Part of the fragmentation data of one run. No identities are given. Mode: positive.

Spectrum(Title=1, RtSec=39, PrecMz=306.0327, mass=[129.1497, 139.1078, 153.0484, 165.1674, 167.0714, 170.9184, 176.1361, 184.8949, 187.1236, 193.9965, 204.1466, 208.0201, 211.0400, 215.2755, 220.1622, 221.0028, 229.1213, 231.1147, 242.8999, 246.2258, 248.1873, 249.0787, 249.9789, 259.2974, 263.9789, 265.0248, 269.8022, 271.2576, 275.2285, 277.9036, 278.9379, 287.1486, 288.1691], intensity=[14, 9, 5, 13, 6, 15, 10, 22, 9, 7, 8, 5, 23, 6, 23, 53, 5, 10, 23, 29, 13, 9, 16, 21, 21, 9, 12, 4, 24, 7, 49, 85, 100])

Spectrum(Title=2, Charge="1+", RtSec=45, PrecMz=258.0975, mass=[69.0676, 124.1154, 141.1761, 150.1376, 156.1640, 184.2087, 184.8337, 186.1140, 190.1731, 198.1291, 200.0752, 202.0823, 205.2520, 218.0817, 222.1387, 223.0160, 231.0981, 235.0732, 240.1804, 241.1779, 241.8359], intensity=[11, 10, 17, 6, 12, 6, 4, 19, 4, 24, 5, 22, 14, 9, 4, 16, 8, 6, 78, 100, 19])

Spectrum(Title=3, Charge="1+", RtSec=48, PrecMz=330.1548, mass=[101.0212, 110.8811, 136.1408, 138.0141, 145.0741, 186.1412, 187.1851, 188.1865, 192.0515, 197.0809, 207.1676, 211.1656, 213.1547, 226.9201, 232.1727, 245.0668, 252.1029, 253.1500, 253.9298, 255.1805, 256.1608, 258.0018, 258.8329, 260.1324, 265.0856, 265.9571, 270.1939, 272.2192, 273.3026, 274.3306, 287.7428, 295.2679, 311.0742, 312.2061, 313.0674, 321.1041], intensity=[9, 10, 15, 10, 12, 82, 29, 8, 15, 20, 16, 39, 25, 19, 17, 36, 9, 17, 27, 13, 15, 37, 24, 11, 15, 14, 30, 39, 28, 28, 29, 19, 16, 100, 49, 18])

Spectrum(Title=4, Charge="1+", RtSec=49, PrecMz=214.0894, mass=[88.0831, 95.0872, 128.0992, 136.1760, 139.9538, 142.9781, 154.9214, 156.0616, 157.0946, 158.0818, 170.1541, 177.0181, 179.1804, 184.9193, 196.0536, 197.1407], intensity=[33, 7, 6, 11, 9, 6, 8, 5, 5, 67, 19, 15, 6, 14, 100, 80])

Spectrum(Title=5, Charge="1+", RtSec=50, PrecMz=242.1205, mass=[88.1204, 90.1145, 103.9868, 106.0987, 108.1285, 110.1512, 113.1057, 114.0637, 123.0320, 125.1517, 127.1260, 149.1095, 152.1910, 155.9631, 156.9768, 171.1099, 178.1336, 182.0957, 196.1771, 198.2117, 200.0470, 201.0126, 214.1373, 223.1773, 224.2088], intensity=[6, 8, 9, 9, 8, 5, 5, 10, 7, 12, 6, 12, 12, 11, 48, 10, 10, 100, 68, 4, 51, 36, 15, 9, 51])

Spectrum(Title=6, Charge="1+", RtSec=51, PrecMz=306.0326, mass=[120.9819, 138.9926, 148.9883, 164.9215, 226.8863, 247.9790, 265.9905, 275.9864, 288.0219, 306.0325], intensity=[19, 27, 12, 4, 3, 2, 5, 3, 2, 100])

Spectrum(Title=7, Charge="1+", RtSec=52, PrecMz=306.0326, mass=[108.0763, 157.0017, 173.0986, 175.2206, 180.0623, 181.9572, 195.0965, 207.1818, 207.9672, 220.1664, 221.0698, 223.9407, 225.1525, 227.0800, 229.1810, 230.1918, 242.8407, 246.2256, 248.0968, 259.3042, 261.9906, 263.1866, 264.2339, 267.8841, 269.2453, 270.1415, 271.1658, 273.3225, 274.0986, 278.1055, 287.3158, 288.2409, 289.1635], intensity=[7, 27, 12, 10, 8, 26, 7, 23, 6, 14, 46, 11, 8, 14, 5, 5, 23, 14, 63, 25, 36, 26, 6, 8, 8, 7, 23, 12, 40, 43, 100, 81, 93])

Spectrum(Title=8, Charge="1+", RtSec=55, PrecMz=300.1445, mass=[114.1334, 161.9805, 163.1004, 168.0963, 177.0184, 184.1140, 204.1900, 208.1887, 217.8554, 228.2692, 232.1512, 236.2573, 240.2624, 240.9297, 242.0563, 242.8610, 244.0060, 254.1362, 255.3156, 258.9776, 265.0276, 270.2330, 272.1588, 281.2946, 282.1631, 283.1519], intensity=[9, 4, 7, 8, 6, 4, 2, 7, 3, 7, 2, 4, 16, 7, 13, 3, 5, 13, 12, 17, 15, 5, 8, 10, 51, 100])

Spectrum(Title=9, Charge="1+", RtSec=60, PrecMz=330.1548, mass=[73.0922, 126.0430, 145.0812, 165.1730, 176.1411, 178.2083, 186.0623, 187.1333, 207.1665, 211.0097, 213.8966, 224.1334, 240.1463, 244.9479, 248.0364, 250.9750, 253.1062, 258.0851, 259.2744, 268.7690, 270.1325, 271.0172, 272.0259, 280.3414, 284.1863, 286.0940, 286.9977, 288.0588, 288.9469, 294.2086, 302.1281, 307.1447, 311.2134, 312.1871, 313.1725, 313.7938], intensity=[6, 3, 21, 9, 10, 3, 100, 14, 27, 28, 4, 4, 6, 34, 3, 9, 8, 16, 5, 27, 32, 7, 18, 3, 17, 21, 6, 14, 9, 10, 15, 3, 25, 25, 48, 10])

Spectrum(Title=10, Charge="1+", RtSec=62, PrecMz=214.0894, mass=[125.0768, 129.1638, 131.1196, 157.9650, 168.2119, 169.1862, 183.1400, 196.1456], intensity=[8, 17, 5, 100, 30, 13, 7, 83])

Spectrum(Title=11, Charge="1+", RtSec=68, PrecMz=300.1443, mass=[143.1754, 155.1914, 168.2180, 176.2019, 192.1423, 197.9413, 199.0200, 202.1763, 212.2047, 214.8511, 218.8493, 220.1298, 223.2201, 227.7536, 229.1660, 239.8872, 242.1272, 243.2248, 251.2947, 252.2673, 254.3220, 256.0513, 257.9672, 263.7795, 265.1431, 276.8784, 280.0491, 281.0692, 283.1972], intensity=[20, 5, 4, 9, 11, 11, 13, 8, 8, 7, 3, 6, 13, 4, 10, 14, 12, 12, 15, 8, 5, 15, 11, 21, 19, 6, 4, 12, 100])

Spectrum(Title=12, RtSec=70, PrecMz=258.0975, mass=[87.9902, 109.1286, 123.0728, 133.0254, 153.1530, 160.0397, 161.0923, 167.1646, 171.9156, 182.1095, 186.1687, 186.9826, 196.1606, 198.0224, 211.2448, 213.2524, 214.2307, 215.2536, 216.9967, 222.2441, 224.1337, 225.7773, 240.1652, 241.0982, 244.7904], intensity=[4, 4, 15, 9, 13, 10, 6, 23, 28, 8, 6, 38, 6, 20, 20, 4, 4, 17, 7, 10, 19, 3, 56, 100, 6])

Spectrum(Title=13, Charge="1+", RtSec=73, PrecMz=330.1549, mass=[96.0784, 111.1145, 125.0848, 145.1867, 147.0658, 148.9434, 151.0265, 171.1140, 186.1618, 187.1704, 201.0813, 207.1994, 210.1695, 211.1393, 216.1132, 228.1322, 245.0514, 247.8101, 251.2114, 253.2147, 253.9526, 255.1053, 258.1962, 266.0709, 267.1567, 269.9654, 271.2177, 272.0330, 277.1128, 288.9945, 290.2210, 292.7382, 294.1440, 312.2026, 313.1158, 313.7617], intensity=[7, 10, 17, 10, 10, 6, 7, 10, 100, 14, 6, 20, 8, 36, 6, 11, 20, 11, 6, 16, 7, 8, 11, 8, 5, 61, 23, 9, 7, 18, 5, 5, 38, 26, 61, 17])

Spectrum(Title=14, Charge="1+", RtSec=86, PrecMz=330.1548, mass=[129.0241, 133.1076, 142.9865, 145.0952, 148.9751, 165.1208, 186.0365, 187.1839, 198.2416, 207.1531, 211.0028, 218.0632, 227.1220, 245.1318, 246.2185, 248.0739, 253.2751, 254.1305, 256.1156, 258.1683, 268.3129, 269.1458, 270.2425, 272.0193, 272.7400, 286.1332, 288.1455, 294.0209, 295.1847, 303.0742, 311.3203, 312.2552, 313.1838, 314.9130, 320.8369, 330.1520], intensity=[17, 6, 15, 41, 6, 7, 93, 14, 7, 31, 38, 5, 13, 29, 7, 9, 9, 8, 12, 39, 5, 14, 7, 35, 6, 15, 10, 43, 7, 8, 31, 26, 44, 12, 5, 100])

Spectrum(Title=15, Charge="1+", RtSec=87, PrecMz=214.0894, mass=[71.1040, 71.9460, 81.0679, 128.1245, 141.1561, 155.1818, 172.2016, 186.2242, 195.2514, 196.1550, 197.1636], intensity=[4, 7, 3, 13, 4, 14, 24, 9, 9, 100, 22])

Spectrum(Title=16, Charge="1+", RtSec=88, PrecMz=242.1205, mass=[123.0966, 124.1315, 156.8655, 162.9049, 172.0756, 182.0422, 196.2331, 200.9569, 206.2353, 207.2459, 210.1584, 214.0793, 224.2235], intensity=[6, 17, 26, 15, 9, 43, 56, 10, 44, 18, 11, 26, 100])

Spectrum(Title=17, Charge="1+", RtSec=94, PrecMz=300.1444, mass=[106.0504, 137.1747, 155.1769, 168.0473, 171.0661, 180.8549, 187.0475, 201.8969, 217.9189, 222.1336, 225.2147, 236.0952, 241.0060, 245.1292, 254.2594, 258.1199, 259.2329, 264.0542, 272.3172, 281.3268, 283.2057], intensity=[10, 11, 9, 6, 7, 9, 9, 4, 16, 4, 10, 12, 21, 4, 27, 7, 9, 13, 5, 27, 100])

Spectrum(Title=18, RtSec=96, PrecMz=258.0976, mass=[95.0852, 104.0849, 109.1317, 128.0203, 134.0058, 137.1704, 149.1655, 154.8502, 158.1280, 163.0860, 170.0852, 179.2020, 180.0699, 184.1871, 187.1655, 200.2132, 202.0890, 213.0688, 216.1281, 216.9475, 223.1737, 239.1915, 240.2121, 241.1598], intensity=[4, 8, 3, 6, 9, 4, 5, 4, 9, 5, 2, 7, 5, 3, 17, 8, 12, 4, 9, 21, 4, 19, 48, 100])

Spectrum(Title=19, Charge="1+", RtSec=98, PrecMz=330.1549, mass=[83.0611, 96.9143, 121.0037, 124.1561, 128.9468, 170.9207, 186.0804, 187.1862, 193.1181, 207.1023, 210.1451, 211.1269, 213.0553, 244.9552, 247.2609, 248.0775, 249.0055, 251.9680, 253.0910, 253.7690, 257.8818, 268.1339, 269.1012, 270.0881, 272.2301, 274.1794, 285.7424, 287.7312, 288.8295, 294.1099, 295.1133, 296.3327, 301.2318, 311.1565, 312.1031, 313.0515], intensity=[9, 8, 5, 8, 17, 10, 100, 8, 5, 6, 11, 54, 13, 23, 13, 9, 8, 9, 12, 12, 47, 11, 8, 43, 13, 9, 37, 13, 15, 6, 29, 5, 5, 30, 49, 65])

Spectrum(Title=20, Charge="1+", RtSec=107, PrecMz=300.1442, mass=[86.0711, 106.1442, 113.0193, 123.0817, 142.9818, 159.0196, 168.0572, 199.0359, 202.0660, 205.0477, 211.0251, 212.2643, 222.0239, 228.1302, 237.1544, 239.0484, 240.2173, 241.1080, 241.9668, 253.8658, 258.3045, 259.2039, 264.0659, 265.0943, 268.2077, 270.3104, 272.2901, 281.0267, 282.2017, 283.1457], intensity=[18, 16, 16, 17, 5, 9, 40, 29, 8, 9, 8, 7, 10, 20, 5, 6, 60, 19, 13, 11, 28, 4, 9, 12, 15, 17, 13, 25, 88, 100])

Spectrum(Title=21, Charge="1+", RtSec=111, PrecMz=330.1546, mass=[111.0234, 124.1513, 145.1174, 175.0577, 186.0363, 207.2494, 209.1385, 211.0986, 213.1536, 215.0323, 218.9190, 229.1771, 245.0544, 248.1189, 252.0860, 254.9675, 259.2382, 262.2619, 269.9667, 271.0478, 272.1558, 272.8893, 283.3452, 284.1308, 285.0853, 286.1763, 288.9135, 290.0191, 294.0279, 294.9321, 298.0074, 302.1787, 308.9627, 312.2157, 313.1256, 321.2452], intensity=[7, 9, 30, 12, 64, 11, 7, 20, 37, 11, 8, 16, 23, 8, 10, 7, 12, 8, 14, 14, 60, 7, 8, 8, 13, 8, 19, 7, 28, 7, 10, 10, 11, 49, 100, 8])

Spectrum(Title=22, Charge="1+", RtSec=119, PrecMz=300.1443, mass=[96.9278, 99.0879, 111.0923, 114.0202, 143.1441, 158.9323, 164.9233, 168.0910, 175.1890, 181.0201, 191.1337, 199.0104, 200.0276, 203.0144, 211.0348, 214.7984, 217.1224, 217.9912, 226.1453, 240.0862, 240.9923, 241.9102, 242.8560, 254.1775, 256.1556, 258.0516, 259.0441, 261.9067, 269.1544, 273.1366, 282.2486, 283.2386, 283.8736], intensity=[4, 24, 6, 5, 14, 5, 7, 11, 5, 11, 10, 10, 6, 13, 9, 21, 23, 6, 19, 30, 5, 23, 6, 28, 4, 36, 16, 16, 6, 4, 93, 100, 11])

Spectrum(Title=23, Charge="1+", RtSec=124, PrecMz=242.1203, mass=[99.0941, 100.1068, 106.0300, 109.1039, 116.0196, 155.1185, 156.0328, 165.8536, 167.1134, 179.9886, 182.1424, 198.0698, 200.0845, 200.8215, 206.1359, 223.0205, 224.1986, 225.1700], intensity=[9, 4, 14, 7, 6, 12, 13, 14, 4, 9, 71, 30, 14, 21, 6, 7, 68, 100])

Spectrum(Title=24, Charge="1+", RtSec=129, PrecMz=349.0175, mass=[171.0426, 187.0011, 189.0167, 189.9645, 199.0488, 201.0169, 215.0325, 217.0483, 219.0274, 233.0067, 233.0430, 243.0406, 245.0064, 246.0144, 259.0222, 261.0378, 305.0277, 349.0172], intensity=[6, 6, 2, 4, 9, 4, 53, 3, 3, 5, 20, 4, 3, 5, 20, 56, 97, 100])

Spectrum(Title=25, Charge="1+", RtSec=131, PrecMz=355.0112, mass=[103.1371, 133.0689, 175.0394, 209.1291, 214.2430, 225.2499, 239.0821, 247.0675, 249.0363, 251.1389, 253.1884, 255.1926, 263.1702, 266.1575, 267.1315, 279.2540, 281.2192, 285.0471, 286.7970, 292.9709, 293.9590, 294.9923, 295.9158, 297.1619, 301.2106, 308.9557, 310.0512, 311.0562, 318.1775, 319.2959, 323.2566, 327.2423, 336.3659, 337.1130, 338.1900, 355.0093], intensity=[11, 2, 4, 5, 3, 3, 7, 15, 3, 3, 3, 4, 3, 11, 7, 5, 3, 8, 3, 48, 6, 59, 7, 6, 3, 100, 51, 78, 4, 4, 4, 4, 33, 75, 3, 13])

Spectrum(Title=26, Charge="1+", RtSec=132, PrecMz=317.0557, mass=[122.1226, 187.2137, 188.9983, 201.2449, 213.2184, 214.1574, 257.1126, 259.2157, 270.9843, 272.1089, 285.2258, 289.0303, 298.1882, 299.0474, 300.2080], intensity=[4, 3, 3, 3, 2, 3, 4, 2, 100, 3, 2, 51, 14, 73, 6])

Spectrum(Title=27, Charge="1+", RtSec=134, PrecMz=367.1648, mass=[123.0370, 159.1954, 160.1472, 172.1602, 187.2236, 205.1328, 212.0748, 234.1809, 241.2141, 244.9421, 247.1987, 259.2131, 271.3020, 287.1424, 291.1723, 293.2982, 303.1785, 307.2169, 309.1096, 320.2028, 321.1851, 322.2502, 323.3790, 324.1915, 325.2682, 330.3852, 331.2841, 332.2292, 335.1388, 339.2889, 343.1658, 348.2708, 349.1766, 350.1484, 352.4173, 358.3494], intensity=[5, 5, 5, 5, 6, 11, 5, 8, 7, 5, 10, 4, 6, 5, 6, 4, 6, 7, 34, 7, 14, 10, 5, 11, 7, 4, 18, 5, 25, 5, 4, 22, 100, 15, 4, 7])

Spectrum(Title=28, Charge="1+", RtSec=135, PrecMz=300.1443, mass=[167.1177, 167.9918, 169.1271, 185.1243, 199.1144, 212.1635, 227.0836, 228.1668, 238.2503, 240.1457, 241.2065, 254.2019, 255.2582, 256.0882, 264.2117, 265.0973, 268.1146, 271.0073, 272.1034, 272.8185, 281.1411, 282.1211, 283.1122, 284.1134, 285.2337, 300.1426], intensity=[2, 4, 3, 2, 6, 3, 3, 4, 3, 9, 6, 4, 7, 22, 3, 3, 3, 9, 9, 2, 8, 23, 100, 2, 3, 24])

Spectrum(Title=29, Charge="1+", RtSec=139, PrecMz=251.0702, mass=[107.0780, 123.0569, 135.1382, 137.0298, 147.1436, 148.1935, 153.0721, 159.1076, 161.0893, 163.1399, 165.0768, 173.0935, 174.1820, 175.1230, 179.9426, 191.1877, 193.1837, 203.1423, 205.1107, 207.1743, 209.1585, 215.2254, 219.2158, 222.1873, 223.1825, 232.1270, 233.0701], intensity=[4, 4, 10, 3, 3, 4, 4, 5, 7, 7, 3, 11, 3, 14, 8, 8, 11, 2, 23, 9, 19, 18, 2, 3, 18, 20, 100])

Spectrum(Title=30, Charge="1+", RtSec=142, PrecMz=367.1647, mass=[114.0844, 115.1380, 145.0217, 183.0262, 184.8241, 186.1507, 195.1245, 204.0889, 205.0335, 206.0470, 212.9980, 223.1098, 224.8812, 226.0626, 233.0724, 245.2141, 251.1715, 266.1844, 266.8081, 269.1919, 275.1769, 277.1738, 277.9686, 294.8535, 297.1951, 301.1958, 303.2004, 308.8370, 310.9844, 323.0824, 324.2915, 328.9562, 331.3327, 349.3570, 350.1652], intensity=[8, 17, 8, 6, 5, 21, 8, 17, 14, 4, 7, 16, 7, 5, 14, 9, 10, 8, 12, 17, 4, 7, 6, 5, 5, 9, 6, 30, 12, 7, 12, 11, 41, 100, 31])

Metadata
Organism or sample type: Homo sapiens
Sample: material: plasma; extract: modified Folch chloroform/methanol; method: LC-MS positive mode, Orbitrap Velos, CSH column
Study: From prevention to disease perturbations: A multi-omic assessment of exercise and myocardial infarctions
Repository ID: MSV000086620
